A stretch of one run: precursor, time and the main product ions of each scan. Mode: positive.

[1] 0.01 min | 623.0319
623.0306 ... 1000, 540.0056 ... 947, 477.9880 ... 366, 558.0157 ... 333, 475.9924 ... 220, 393.9704 ... 210, 455.9872 ... 194, 415.9717 ... 139, 413.9768 ... 136, 331.9529 ... 114, 541.0081 ... 109, 351.9594 ... 71, 289.9423 ... 68, 457.9834 ... 55

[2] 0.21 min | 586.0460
558.0159 ... 1000, 586.0448 ... 344, 475.9964 ... 259, 455.9802 ... 179, 559.0125 ... 176, 393.9688 ... 135, 331.9530 ... 121, 289.9502 ... 65, 433.9877 ... 64, 349.9583 ... 57, 210.9176 ... 56, 125.9932 ... 52, 517.8646 ... 51, 244.9378 ... 50

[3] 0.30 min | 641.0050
602.0257 ... 1000, 603.0250 ... 135, 582.0054 ... 122, 622.0358 ... 102, 146.0048 ... 90, 518.0287 ... 83, 550.1437 ... 79, 540.1371 ... 76, 532.1757 ... 74, 181.1587 ... 71, 571.8550 ... 71

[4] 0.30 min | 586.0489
558.0148 ... 1000, 559.0256 ... 183, 475.9854 ... 124, 393.9662 ... 86, 496.0048 ... 68, 309.9575 ... 56, 331.9588 ... 53, 416.9524 ... 51, 391.8151 ... 46, 419.3575 ... 45, 283.0624 ... 41, 477.9945 ... 40

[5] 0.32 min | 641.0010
602.0240 ... 1000, 640.9937 ... 159, 603.0399 ... 157, 311.9685 ... 103, 540.0098 ... 96, 525.8198 ... 83, 252.9108 ... 82, 205.1933 ... 76, 127.0039 ... 72, 351.9681 ... 70

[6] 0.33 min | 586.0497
558.0172 ... 1000, 586.0466 ... 317, 559.0191 ... 225, 475.9907 ... 151, 289.9456 ... 71, 204.9705 ... 69, 455.9803 ... 65, 287.9522 ... 64, 352.0241 ... 63, 495.9848 ... 60, 493.9897 ... 56, 560.0180 ... 53, 168.0016 ... 52, 232.9892 ... 45

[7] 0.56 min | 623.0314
623.0316 ... 1000, 540.0063 ... 979, 477.9893 ... 386, 558.0170 ... 339, 393.9706 ... 226, 475.9937 ... 224, 455.9875 ... 191, 413.9772 ... 135, 415.9731 ... 132, 541.0096 ... 120, 331.9538 ... 110, 351.9604 ... 84, 289.9432 ... 66, 457.9847 ... 59

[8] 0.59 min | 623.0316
623.0302 ... 1000, 540.0068 ... 985, 477.9904 ... 399, 558.0176 ... 352, 393.9718 ... 222, 475.9950 ... 212, 455.9888 ... 189, 413.9787 ... 140, 415.9741 ... 136, 541.0101 ... 119, 331.9552 ... 111, 351.9612 ... 76, 289.9442 ... 68, 457.9850 ... 64

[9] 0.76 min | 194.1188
184.9557 ... 1000, 171.0142 ... 499, 166.9456 ... 461, 135.0415 ... 158, 130.9240 ... 135, 153.0144 ... 111, 190.9626 ... 108, 167.9456 ... 105, 168.9264 ... 105, 148.0836 ... 87, 166.9989 ... 81, 175.0282 ... 78, 114.9508 ... 70, 134.9974 ... 69

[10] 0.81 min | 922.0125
922.0163 ... 1000, 622.0236 ... 97, 711.9757 ... 56, 742.0861 ... 51, 849.3848 ... 47, 282.0536 ... 45, 301.1404 ... 44, 602.0345 ... 39, 644.0110 ... 38, 695.9816 ... 38

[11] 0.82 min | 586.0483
558.0163 ... 1000, 586.0455 ... 240, 475.9940 ... 230, 393.9682 ... 171, 455.9846 ... 135, 495.9868 ... 93, 559.0156 ... 76, 494.0129 ... 73, 414.9540 ... 65, 538.0187 ... 62, 331.9528 ... 54, 266.9852 ... 52, 274.9295 ... 52, 331.0065 ... 51

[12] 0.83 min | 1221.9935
1221.9857 ... 1000, 622.0289 ... 167, 755.6839 ... 55, 223.0980 ... 54, 146.1662 ... 50, 1176.1219 ... 49

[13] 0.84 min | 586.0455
558.0162 ... 1000, 586.0517 ... 437, 559.0153 ... 252, 475.9904 ... 100, 125.9910 ... 97, 287.9444 ... 83, 415.9657 ... 82, 494.0042 ... 73, 290.9189 ... 68, 261.9334 ... 65, 373.0194 ... 64, 393.9910 ... 63, 477.0041 ... 60, 270.9767 ... 59

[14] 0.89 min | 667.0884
622.0274 ... 1000, 623.0335 ... 168, 540.0029 ... 109, 477.9905 ... 68, 558.0396 ... 44

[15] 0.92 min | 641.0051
602.0275 ... 1000, 562.0037 ... 143

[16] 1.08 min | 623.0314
623.0321 ... 1000, 540.0061 ... 959, 477.9896 ... 363, 558.0172 ... 316, 393.9709 ... 206, 475.9944 ... 202, 455.9878 ... 169, 415.9728 ... 139, 413.9772 ... 116, 541.0091 ... 111, 331.9547 ... 99, 351.9606 ... 77, 457.9828 ... 57, 289.9432 ... 56

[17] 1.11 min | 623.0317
623.0316 ... 1000, 540.0059 ... 948, 477.9897 ... 362, 558.0159 ... 319, 475.9939 ... 220, 393.9706 ... 207, 455.9877 ... 201, 413.9771 ... 134, 415.9732 ... 133, 541.0089 ... 116, 331.9540 ... 105, 351.9611 ... 74, 289.9438 ... 60, 457.9842 ... 59

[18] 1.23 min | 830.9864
622.0291 ... 1000, 829.0354 ... 218, 623.0464 ... 111, 747.0111 ... 81, 582.0019 ... 71, 209.1124 ... 63, 747.9988 ... 62, 770.9380 ... 62, 603.0346 ... 58, 577.8040 ... 58, 673.5916 ... 55

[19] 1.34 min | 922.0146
922.0099 ... 1000, 622.0303 ... 104, 789.9823 ... 63, 205.0166 ... 35, 735.0256 ... 34

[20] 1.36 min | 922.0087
922.0097 ... 1000, 622.0316 ... 128, 644.0162 ... 78, 340.9336 ... 46, 431.1026 ... 39, 301.1410 ... 38, 313.9456 ... 38, 680.7436 ... 37, 413.0399 ... 36, 423.8878 ... 36

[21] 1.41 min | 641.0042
602.0237 ... 1000, 603.0216 ... 92, 640.9993 ... 90, 540.0170 ... 67, 577.0265 ... 63, 206.9803 ... 55, 496.9964 ... 54

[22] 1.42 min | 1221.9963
1221.9910 ... 1000, 622.0313 ... 113, 623.0341 ... 102, 433.3130 ... 45, 676.8440 ... 44, 762.7678 ... 44

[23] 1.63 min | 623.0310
540.0061 ... 1000, 623.0312 ... 989, 477.9900 ... 384, 558.0170 ... 357, 475.9939 ... 253, 393.9716 ... 237, 455.9884 ... 206, 413.9781 ... 161, 415.9726 ... 141, 331.9546 ... 134, 541.0092 ... 111, 351.9603 ... 85, 289.9445 ... 80, 457.9847 ... 66

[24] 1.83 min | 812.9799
622.0290 ... 1000, 602.0194 ... 172, 623.0338 ... 147, 455.9872 ... 104, 112.0481 ... 66, 431.4342 ... 64, 539.9988 ... 62, 549.9269 ... 60, 693.9572 ... 60, 227.9783 ... 60, 599.2902 ... 57, 588.9376 ... 57, 771.9338 ... 57, 212.9499 ... 56

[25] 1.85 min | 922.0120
922.0138 ... 1000, 622.0322 ... 133, 301.1469 ... 103, 706.0098 ... 51, 678.9664 ... 38, 722.6665 ... 37, 790.9753 ... 37, 441.9293 ... 35

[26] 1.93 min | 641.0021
602.0233 ... 1000, 603.0356 ... 215, 582.0096 ... 141, 414.4630 ... 137, 421.9911 ... 130, 444.7885 ... 128, 448.7061 ... 112

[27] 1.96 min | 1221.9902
1221.9919 ... 1000, 622.0621 ... 71, 158.0602 ... 64, 1012.7941 ... 59, 538.7565 ... 56, 649.2823 ... 53

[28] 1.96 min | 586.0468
558.0120 ... 1000, 586.0483 ... 388, 475.9892 ... 240, 455.9828 ... 192, 559.0291 ... 140, 393.9668 ... 78, 495.9879 ... 57, 212.9826 ... 54, 424.8120 ... 51, 540.0010 ... 50, 563.4014 ... 50, 217.0740 ... 49, 222.1124 ... 48, 366.9284 ... 47

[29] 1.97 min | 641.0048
602.0247 ... 1000, 640.9995 ... 222, 603.0164 ... 154, 443.8928 ... 100, 540.0115 ... 93, 532.8352 ... 90, 266.0835 ... 84, 254.0726 ... 83, 372.8908 ... 79, 248.0879 ... 77

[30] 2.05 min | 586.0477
558.0230 ... 1000, 475.9969 ... 177, 393.9641 ... 134, 559.0188 ... 134, 455.9896 ... 121, 413.9724 ... 115, 433.9861 ... 114, 267.9415 ... 88, 329.9684 ... 80, 331.9584 ... 76, 190.0584 ... 65, 225.9165 ... 63, 431.9847 ... 63, 457.0056 ... 63

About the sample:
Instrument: maXis
This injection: run type: blank
Project: C.acnes and S.aureus BHI coculture
Keywords: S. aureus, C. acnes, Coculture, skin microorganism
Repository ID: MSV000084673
